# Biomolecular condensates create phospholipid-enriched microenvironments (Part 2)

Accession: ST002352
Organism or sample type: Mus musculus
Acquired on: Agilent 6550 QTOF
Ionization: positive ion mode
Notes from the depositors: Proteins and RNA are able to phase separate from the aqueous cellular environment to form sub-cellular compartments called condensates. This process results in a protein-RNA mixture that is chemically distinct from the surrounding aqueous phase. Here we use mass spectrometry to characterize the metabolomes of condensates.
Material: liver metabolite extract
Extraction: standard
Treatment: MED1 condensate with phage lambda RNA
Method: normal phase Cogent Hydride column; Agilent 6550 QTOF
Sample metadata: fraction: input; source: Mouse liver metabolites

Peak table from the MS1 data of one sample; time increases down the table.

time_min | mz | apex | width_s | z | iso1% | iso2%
0.26 | 240.2 | 8.9e2 | 7 | - | - | -
0.26 | 234.2 | 8.0e2 | 13 | - | - | -
0.26 | 594.6 | 7.4e2 | 21 | - | - | -
0.26 | 319.2 | 6.5e2 | 10 | - | - | -
0.28 | 269.2 | 5.8e3 | 9 | - | - | -
0.28 | 398.4 | 4.2e3 | 4 | - | - | -
0.28 | 339.3 | 2.9e3 | 16 | - | - | -
0.28 | 125.1 | 2.4e3 | 14 | - | - | -
0.28 | 330.3 | 2.1e3 | 15 | - | - | -
0.28 | 437.4 | 1.8e3 | 4 | - | - | -
0.28 | 468.5 | 1.7e3 | 6 | - | - | -
0.28 | 401.3 | 1.1e3 | 18 | - | - | -
0.28 | 452.4 | 8.2e2 | 8 | - | - | -
0.28 | 389.3 | 7.1e2 | 5 | - | - | -
0.29 | 314.3 | 4.6e3 | 17 | - | - | -
0.29 | 211.2 | 3.0e3 | 13 | - | - | -
0.29 | 194.1 | 1.2e3 | 23 | - | - | -
0.29 | 368.3 | 1.2e3 | 21 | - | - | -
0.29 | 204.2 | 1.1e3 | 6 | - | - | -
0.29 | 119.1 | 1.0e3 | 12 | - | - | -
0.29 | 348.3 | 8.9e2 | 13 | - | - | -
0.29 | 163.1 | 8.4e2 | 7 | - | - | -
0.29 | 415.4 | 7.9e2 | 13 | - | - | -
0.29 | 554.5 | 7.6e2 | 10 | - | - | -
0.29 | 500.4 | 6.8e2 | 9 | - | - | -
0.29 | 553.5 | 6.6e2 | 6 | - | - | -
0.31 | 197.2 | 2.6e3 | 20 | - | - | -
0.31 | 372.3 | 2.2e3 | 7 | - | - | -
0.31 | 365.3 | 1.2e3 | 9 | - | - | -
0.31 | 135.1 | 1.2e3 | 16 | - | - | -
0.31 | 495.4 | 9.2e2 | 25 | - | - | -
0.31 | 324.3 | 8.1e2 | 6 | - | - | -
0.31 | 431.3 | 7.3e2 | 6 | - | - | -
0.31 | 282.2 | 6.8e2 | 10 | - | - | -
0.33 | 338.3 | 6.8e2 | 6 | - | - | -
0.34 | 510.5 | 1.2e3 | 10 | - | - | -
0.34 | 445.3 | 5.9e2 | 6 | - | - | -
0.36 | 185.2 | 6.0e3 | 9 | - | - | -
0.36 | 269.2 | 5.6e3 | 12 | - | - | -
0.36 | 371.3 | 4.0e3 | 5 | - | - | -
0.36 | 416.4 | 1.3e3 | 16 | - | - | -
0.36 | 253.3 | 1.2e3 | 5 | - | - | -
0.36 | 366.4 | 8.2e2 | 7 | - | - | -
0.38 | 137.1 | 1.5e3 | 18 | - | - | -
0.38 | 379.4 | 1.2e3 | 8 | - | - | -
0.38 | 382.4 | 1.1e3 | 15 | - | - | -
0.38 | 483.5 | 8.8e2 | 21 | - | - | -
0.38 | 210.1 | 8.2e2 | 18 | - | - | -
0.38 | 364.3 | 6.4e2 | 9 | - | - | -
0.39 | 216.2 | 2.4e3 | 15 | - | - | -
0.39 | 196.1 | 9.4e2 | 25 | - | - | -
0.39 | 317.2 | 8.0e2 | 8 | - | - | -
0.41 | 270.2 | 1.5e3 | 8 | - | - | -
0.41 | 340.3 | 1.5e3 | 20 | - | - | -
0.41 | 238.2 | 9.3e2 | 18 | - | - | -
0.41 | 360.3 | 9.2e2 | 6 | - | - | -
0.41 | 390.3 | 8.7e2 | 10 | - | - | -
0.41 | 784.5 | 8.2e2 | 22 | - | - | -
0.41 | 305.2 | 7.2e2 | 10 | - | - | -
0.43 | 158.2 | 4.9e3 | 15 | - | - | -
0.43 | 111.1 | 2.5e3 | 9 | - | - | -
0.43 | 386.4 | 1.5e3 | 14 | - | - | -
0.43 | 402.3 | 1.1e3 | 12 | - | - | -
0.43 | 538.5 | 1.1e3 | 12 | - | - | -
0.43 | 379.4 | 1.0e3 | 9 | - | - | -
0.43 | 150.1 | 9.8e2 | 14 | - | - | -
0.43 | 479.5 | 9.4e2 | 12 | - | - | -
0.43 | 177.1 | 9.4e2 | 9 | - | - | -
0.43 | 316.3 | 8.6e2 | 18 | - | - | -
0.43 | 387.3 | 7.2e2 | 11 | - | - | -
0.44 | 157.1 | 2.3e3 | 15 | - | - | -
0.44 | 256.2 | 1.5e3 | 5 | - | - | -
0.44 | 497.5 | 1.1e3 | 16 | - | - | -
0.44 | 321.3 | 9.7e2 | 7 | - | - | -
0.44 | 288.3 | 9.6e2 | 19 | - | - | -
0.44 | 155.1 | 9.2e2 | 13 | - | - | -
0.44 | 580.6 | 8.9e2 | 14 | - | - | -
0.44 | 291.2 | 8.9e2 | 17 | - | - | -
0.44 | 552.6 | 7.6e2 | 5 | - | - | -
0.44 | 205.1 | 6.2e2 | 8 | - | - | -
0.46 | 297.3 | 4.2e3 | 8 | - | - | -
0.46 | 167.1 | 2.1e3 | 6 | - | - | -
0.46 | 524.5 | 1.3e3 | 26 | - | - | -
0.46 | 495.5 | 1.3e3 | 24 | - | - | -
0.46 | 234.2 | 1.1e3 | 15 | - | - | -
0.46 | 232.2 | 8.6e2 | 10 | - | - | -
0.46 | 198.2 | 8.5e2 | 8 | - | - | -
0.46 | 289.2 | 8.2e2 | 10 | - | - | -
0.46 | 539.5 | 6.6e2 | 11 | - | - | -
0.49 | 197.1 | 2.5e3 | 6 | - | - | -
0.49 | 107.1 | 1.7e3 | 8 | - | - | -
0.49 | 323.3 | 1.4e3 | 10 | - | - | -
0.49 | 133.1 | 9.4e2 | 13 | - | - | -
0.49 | 304.2 | 8.8e2 | 8 | - | - | -
0.49 | 345.3 | 8.6e2 | 8 | - | - | -
0.49 | 389.3 | 8.0e2 | 11 | - | - | -
0.49 | 399.4 | 8.0e2 | 9 | - | - | -
0.49 | 456.4 | 7.2e2 | 11 | - | - | -
0.51 | 139.1 | 3.0e3 | 18 | - | - | -
0.51 | 412.4 | 1.7e3 | 5 | - | - | -
0.51 | 524.5 | 1.0e3 | 8 | - | - | -
0.51 | 192.1 | 1.0e3 | 12 | - | - | -
0.51 | 479.5 | 1.0e3 | 21 | - | - | -
0.51 | 113.1 | 9.8e2 | 6 | - | - | -
0.51 | 566.6 | 9.6e2 | 9 | - | - | -
0.51 | 410.4 | 9.4e2 | 24 | - | - | -
0.51 | 509.5 | 8.7e2 | 14 | - | - | -
0.51 | 368.4 | 8.2e2 | 5 | - | - | -
0.51 | 252.2 | 7.6e2 | 22 | - | - | -
0.51 | 459.4 | 6.8e2 | 13 | - | - | -
0.53 | 353.3 | 2.2e3 | 9 | - | - | -
0.53 | 157.1 | 1.8e3 | 5 | - | - | -
0.53 | 181.2 | 1.3e3 | 23 | - | - | -
0.53 | 303.2 | 8.0e2 | 12 | - | - | -
0.59 | 353.3 | 3.4e4 | 4 | - | - | -
0.59 | 325.2 | 3.2e4 | 9 | - | - | -
0.59 | 118.1 | 3.1e4 | 40 | - | - | -
0.59 | 675.1 | 3.1e4 | 5 | 1 | 44 | -
0.59 | 363.3 | 3.1e4 | 5 | - | - | -
0.59 | 127.1 | 2.4e4 | 9 | - | - | -
0.59 | 400.3 | 2.4e4 | 43 | - | - | -
0.59 | 259.1 | 1.6e4 | 13 | - | - | -
0.61 | 437.1 | 3.6e4 | 13 | 1 | 26 | -
0.61 | 327.2 | 3.5e4 | 4 | 1 | 37 | -
0.61 | 344.0 | 3.5e4 | 6 | - | - | -
0.61 | 132.1 | 3.2e4 | 41 | - | - | -
0.61 | 633.1 | 3.1e4 | 5 | 1 | 61 | -
0.61 | 377.1 | 2.3e4 | 11 | - | - | -
0.61 | 302.0 | 2.3e4 | 8 | - | - | -
0.61 | 414.4 | 2.2e4 | 6 | - | - | -
0.61 | 465.1 | 2.2e4 | 6 | - | - | -
0.61 | 316.2 | 2.1e4 | 4 | - | - | -
0.61 | 671.1 | 2.1e4 | 10 | - | - | -
0.61 | 223.2 | 2.1e4 | 4 | - | - | -
0.61 | 288.2 | 1.9e4 | 42 | - | - | -
0.61 | 109.1 | 1.9e4 | 7 | - | - | -
0.61 | 428.4 | 1.9e4 | 8 | - | - | -
0.61 | 399.3 | 1.8e4 | 8 | - | - | -
0.61 | 251.2 | 1.7e4 | 35 | - | - | -
0.61 | 147.1 | 1.7e4 | 10 | - | - | -
0.61 | 426.4 | 1.5e4 | 11 | - | - | -
0.61 | 700.0 | 1.5e4 | 10 | - | - | -
0.61 | 353.9 | 1.5e4 | 8 | - | - | -
0.61 | 412.4 | 1.5e4 | 43 | - | - | -
0.61 | 167.1 | 1.5e4 | 17 | - | - | -
0.61 | 413.3 | 1.4e4 | 7 | - | - | -
0.61 | 623.2 | 1.4e4 | 12 | - | - | -
0.61 | 406.0 | 1.4e4 | 11 | - | - | -
0.61 | 249.1 | 1.3e4 | 24 | - | - | -
0.61 | 217.1 | 1.3e4 | 18 | - | - | -
0.61 | 323.2 | 1.2e4 | 40 | - | - | -
0.61 | 224.1 | 1.2e4 | 41 | - | - | -
0.61 | 187.1 | 1.2e4 | 5 | - | - | -
0.61 | 191.1 | 1.1e4 | 10 | - | - | -
0.61 | 325.1 | 1.1e4 | 4 | - | - | -
0.61 | 349.0 | 1.1e4 | 3 | - | - | -
0.61 | 983.1 | 1.1e4 | 9 | - | - | -
0.62 | 339.3 | 3.3e4 | 5 | - | - | -
0.62 | 342.3 | 2.6e4 | 6 | - | - | -
0.62 | 388.3 | 2.4e4 | 6 | - | - | -
0.62 | 384.0 | 2.0e4 | 16 | - | - | -
0.62 | 304.2 | 1.4e4 | 5 | - | - | -
0.62 | 269.2 | 1.4e4 | 27 | - | - | -
0.62 | 177.1 | 1.4e4 | 20 | - | - | -
0.62 | 580.1 | 1.0e4 | 5 | - | - | -
0.64 | 328.3 | 2.7e4 | 14 | - | - | -
0.64 | 272.2 | 2.2e4 | 42 | - | - | -
0.64 | 281.2 | 1.6e4 | 5 | - | - | -
0.64 | 102.1 | 1.0e4 | 18 | - | - | -
0.64 | 481.5 | 7.7e3 | 7 | - | - | -
0.66 | 339.2 | 2.2e4 | 9 | - | - | -
0.66 | 318.2 | 2.1e4 | 7 | - | - | -
0.66 | 251.2 | 2.1e4 | 5 | - | - | -
0.66 | 647.1 | 1.8e4 | 17 | - | - | -
0.66 | 444.3 | 1.4e4 | 42 | - | - | -
0.66 | 283.2 | 1.2e4 | 41 | - | - | -
0.66 | 297.2 | 1.1e4 | 12 | - | - | -
0.66 | 207.1 | 1.1e4 | 16 | - | - | -
0.66 | 153.1 | 1.1e4 | 16 | - | - | -
0.66 | 551.1 | 8.5e3 | 12 | - | - | -
0.66 | 114.1 | 8.3e3 | 12 | - | - | -
0.67 | 339.3 | 3.5e4 | 42 | - | - | -
0.67 | 386.3 | 2.7e4 | 9 | - | - | -
0.67 | 243.1 | 1.7e4 | 18 | - | - | -
0.67 | 304.2 | 1.7e4 | 5 | - | - | -
0.67 | 187.1 | 1.3e4 | 38 | - | - | -
0.67 | 385.1 | 1.0e4 | 15 | - | - | -
0.67 | 440.4 | 1.0e4 | 13 | - | - | -
0.69 | 360.2 | 3.1e4 | 8 | - | - | -
0.69 | 332.2 | 2.9e4 | 8 | - | - | -
0.69 | 86.1 | 2.7e4 | 42 | - | - | -
0.69 | 202.1 | 2.4e4 | 17 | - | - | -
0.69 | 270.2 | 2.3e4 | 10 | - | - | -
0.69 | 156.1 | 2.2e4 | 40 | - | - | -
0.69 | 281.2 | 1.9e4 | 15 | - | - | -
0.69 | 137.1 | 1.8e4 | 14 | - | - | -
0.69 | 228.2 | 1.6e4 | 9 | - | - | -
0.69 | 279.2 | 1.6e4 | 13 | - | - | -
0.69 | 413.4 | 1.5e4 | 20 | - | - | -
0.69 | 428.4 | 1.4e4 | 17 | - | - | -
